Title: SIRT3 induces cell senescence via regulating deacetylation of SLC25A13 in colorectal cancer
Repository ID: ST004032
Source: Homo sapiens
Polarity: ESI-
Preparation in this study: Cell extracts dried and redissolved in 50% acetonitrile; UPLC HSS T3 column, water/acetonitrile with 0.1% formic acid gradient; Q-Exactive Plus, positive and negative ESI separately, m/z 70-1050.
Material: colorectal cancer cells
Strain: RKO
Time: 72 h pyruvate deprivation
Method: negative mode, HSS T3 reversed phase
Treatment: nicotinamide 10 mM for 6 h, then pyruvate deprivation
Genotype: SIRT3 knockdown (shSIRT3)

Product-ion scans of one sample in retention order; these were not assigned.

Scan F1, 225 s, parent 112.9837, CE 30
weak (<15%): 112.984,57.033. strong (>15%): 68.994,69.033,85.028.

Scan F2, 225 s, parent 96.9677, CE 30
strong (>15%): 78.957,96.968.

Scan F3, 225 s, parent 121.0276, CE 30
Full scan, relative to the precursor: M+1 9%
weak (<15%): 108.020,66.033,93.033,69.945. strong (>15%): 121.028,94.028.

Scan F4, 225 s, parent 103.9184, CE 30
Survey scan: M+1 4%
weak (<15%): 72.991,75.007,59.012,87.923,74.023. strong (>15%): 103.918.

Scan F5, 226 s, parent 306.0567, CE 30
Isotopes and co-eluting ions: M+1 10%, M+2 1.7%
weak (<15%): 68.505. strong (>15%): 61.987.

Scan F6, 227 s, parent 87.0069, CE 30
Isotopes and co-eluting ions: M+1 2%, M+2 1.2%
weak (<15%): 69.406,59.012,65.631,67.303,58.154,67.220,73.109,57.321. strong (>15%): 87.007.

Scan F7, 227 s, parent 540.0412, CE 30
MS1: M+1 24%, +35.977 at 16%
weak (<15%): 298.996,316.990,429.017,285.977,230.958,342.986,243.966,78.957,237.967,355.993,103.918,369.002,272.956,158.924,296.981,255.977,171.944. strong (>15%): 315.987,428.014,540.042,257.982,370.008,331.993,111.018,219.966.

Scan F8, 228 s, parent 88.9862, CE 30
weak (<15%): 71.012,87.007,59.012. strong (>15%): 60.991,88.986.

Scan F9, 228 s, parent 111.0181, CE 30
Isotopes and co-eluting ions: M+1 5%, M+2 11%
weak (<15%): 68.012,70.028,56.067,71.095. strong (>15%): 111.018.

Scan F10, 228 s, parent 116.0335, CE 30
weak (<15%): 99.924,99.007,59.012,74.023,88.039,72.044,98.023,71.048. strong (>15%): 73.028,116.034.

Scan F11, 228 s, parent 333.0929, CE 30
weak (<15%): 243.061,190.919,122.892,111.018,134.929,221.931,164.903,174.924,60.991,200.054,218.925,110.023,200.914,330.941,163.925. strong (>15%): 220.930,89.023,88.986,162.924,148.908.

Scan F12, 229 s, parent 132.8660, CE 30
weak (<15%): 107.034,71.012,87.007,92.024,89.023,115.002,115.919,87.043. strong (>15%): 132.866.

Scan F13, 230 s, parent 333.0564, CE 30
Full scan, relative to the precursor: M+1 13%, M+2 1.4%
weak (<15%): 243.061,190.919,122.892,134.929,111.018,60.991,110.023,221.931,164.903,174.924,200.055,103.918,218.924,172.908,200.914,200.987,90.026. strong (>15%): 220.930,89.023,88.986,162.924,148.908.

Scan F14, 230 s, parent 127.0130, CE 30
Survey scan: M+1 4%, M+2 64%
weak (<15%): 71.012,59.963,56.985,76.987. strong (>15%): 127.013,82.028.

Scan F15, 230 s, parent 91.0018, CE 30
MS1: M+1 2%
strong (>15%): 62.996,65.013,60.991,76.924.

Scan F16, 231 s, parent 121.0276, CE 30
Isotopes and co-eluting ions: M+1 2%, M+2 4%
weak (<15%): 66.033,108.020,93.033. strong (>15%): 121.028,94.028.

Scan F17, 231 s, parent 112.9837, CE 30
strong (>15%): 68.994,69.033,85.028.

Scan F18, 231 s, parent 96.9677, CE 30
strong (>15%): 78.957,96.968.

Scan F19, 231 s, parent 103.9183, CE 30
weak (<15%): 75.007,72.991,68.058,59.012,87.924,74.022. strong (>15%): 103.918.

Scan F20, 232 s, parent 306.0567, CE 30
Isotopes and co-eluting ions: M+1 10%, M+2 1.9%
strong (>15%): 61.987.

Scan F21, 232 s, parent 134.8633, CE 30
weak (<15%): 92.024. strong (>15%): 134.864.

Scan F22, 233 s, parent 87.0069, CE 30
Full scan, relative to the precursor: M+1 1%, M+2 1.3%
weak (<15%): 69.408,59.012,57.550,53.819,53.095,63.018,72.708,51.179. strong (>15%): 87.007.

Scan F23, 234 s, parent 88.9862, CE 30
weak (<15%): 71.012,87.007,59.012. strong (>15%): 60.991,88.986.

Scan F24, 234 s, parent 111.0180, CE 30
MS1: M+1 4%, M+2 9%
weak (<15%): 83.031,83.012. strong (>15%): 111.018.

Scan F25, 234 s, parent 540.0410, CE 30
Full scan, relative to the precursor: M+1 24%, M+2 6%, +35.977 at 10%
weak (<15%): 429.017,316.991,298.996,342.985,285.977,243.967,230.959,237.967,78.957,355.993,272.955,369.002,296.981,103.918,158.923,186.969,60.006,328.044,258.985,171.945. strong (>15%): 315.987,428.014,540.042,257.982,331.994,370.009,111.018,219.966.

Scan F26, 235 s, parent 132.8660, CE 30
weak (<15%): 107.034,71.012,87.007,89.022,92.024,115.002,87.043. strong (>15%): 132.866.

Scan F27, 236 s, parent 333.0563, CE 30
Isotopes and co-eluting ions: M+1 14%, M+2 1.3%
weak (<15%): 243.061,190.919,122.892,111.018,134.929,221.931,60.991,164.903,174.924,110.023,218.926,200.055,200.914,330.942,103.918,176.903. strong (>15%): 220.930,89.023,88.986,162.924,148.908.

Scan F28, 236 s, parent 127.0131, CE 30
weak (<15%): 84.043,86.023,83.049. strong (>15%): 127.013,82.028.

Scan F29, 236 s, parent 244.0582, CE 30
weak (<15%): 82.028,200.055,152.034,154.032,140.034,83.031,202.060,66.033,123.026,67.930,67.036,61.986,112.021,125.042,109.047,197.905,122.023,112.028,183.048. strong (>15%): 111.026,110.023,201.058,153.038,141.037.

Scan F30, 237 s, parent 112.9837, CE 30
weak (<15%): 112.984,57.033,84.989,86.023. strong (>15%): 68.994,69.033,85.028.

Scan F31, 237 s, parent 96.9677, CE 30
strong (>15%): 78.957,96.968.

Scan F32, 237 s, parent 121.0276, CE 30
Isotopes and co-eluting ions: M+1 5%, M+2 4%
weak (<15%): 108.020,68.012,66.033. strong (>15%): 121.028,94.028.

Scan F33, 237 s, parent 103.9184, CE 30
weak (<15%): 72.991,75.007,87.924,59.012. strong (>15%): 103.918.

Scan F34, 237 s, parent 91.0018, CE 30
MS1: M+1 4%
strong (>15%): 62.996,65.013,80.023,82.930.

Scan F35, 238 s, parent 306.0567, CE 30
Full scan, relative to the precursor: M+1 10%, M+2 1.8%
strong (>15%): 61.987.

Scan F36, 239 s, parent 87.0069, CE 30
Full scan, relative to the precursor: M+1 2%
weak (<15%): 59.012,53.047. strong (>15%): 87.007.

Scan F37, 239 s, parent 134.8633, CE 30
weak (<15%): 92.024. strong (>15%): 134.864.

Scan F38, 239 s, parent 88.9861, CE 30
weak (<15%): 71.012,87.007,59.012. strong (>15%): 60.991,88.986.

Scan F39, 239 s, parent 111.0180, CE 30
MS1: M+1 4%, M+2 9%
weak (<15%): 68.012,83.031,74.908. strong (>15%): 111.018.

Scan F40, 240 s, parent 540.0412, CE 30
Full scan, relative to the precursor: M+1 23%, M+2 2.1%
weak (<15%): 219.966,429.017,298.996,316.990,342.985,230.958,285.977,243.966,237.967,355.993,296.980,103.918,78.957,369.001,371.012,60.006,272.956,158.924,398.004. strong (>15%): 315.987,428.014,540.042,257.982,370.009,331.994,111.018.

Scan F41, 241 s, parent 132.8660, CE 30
weak (<15%): 107.034,71.012,87.007,92.024,89.022,115.002. strong (>15%): 132.866.

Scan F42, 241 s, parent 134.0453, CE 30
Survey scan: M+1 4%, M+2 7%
strong (>15%): 134.045,92.024,107.034.

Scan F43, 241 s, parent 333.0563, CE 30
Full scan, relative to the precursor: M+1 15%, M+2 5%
weak (<15%): 243.061,190.919,122.892,111.018,134.929,164.903,60.991,221.931,174.924,110.023,200.054,218.926,163.926,103.918,330.942,200.915. strong (>15%): 220.930,89.023,88.986,148.908,162.924.

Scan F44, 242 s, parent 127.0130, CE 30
weak (<15%): 84.044,83.048,58.057. strong (>15%): 127.013,82.028.

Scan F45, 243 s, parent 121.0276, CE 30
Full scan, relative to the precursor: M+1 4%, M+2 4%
weak (<15%): 66.033,68.012,108.020. strong (>15%): 121.028,94.028.

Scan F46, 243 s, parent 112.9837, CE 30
weak (<15%): 112.984,69.945,71.012. strong (>15%): 68.994,69.033,85.028.

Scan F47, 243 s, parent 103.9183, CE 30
weak (<15%): 72.991,75.007,59.012,87.923,62.979. strong (>15%): 103.918.

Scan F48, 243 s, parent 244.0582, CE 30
weak (<15%): 200.055,152.034,140.033,154.032,83.031,66.033,202.060,61.987,123.026,122.023,112.028,112.021,67.036,197.905,108.044,124.038. strong (>15%): 110.023,111.026,201.058,153.038,141.037,82.028.

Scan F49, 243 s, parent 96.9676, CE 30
strong (>15%): 78.957,96.968.

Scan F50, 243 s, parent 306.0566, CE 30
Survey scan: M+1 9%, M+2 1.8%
weak (<15%): 68.505. strong (>15%): 61.987.

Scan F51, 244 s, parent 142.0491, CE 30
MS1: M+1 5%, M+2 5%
weak (<15%): 114.054,114.062,85.028,71.042. strong (>15%): 142.049.
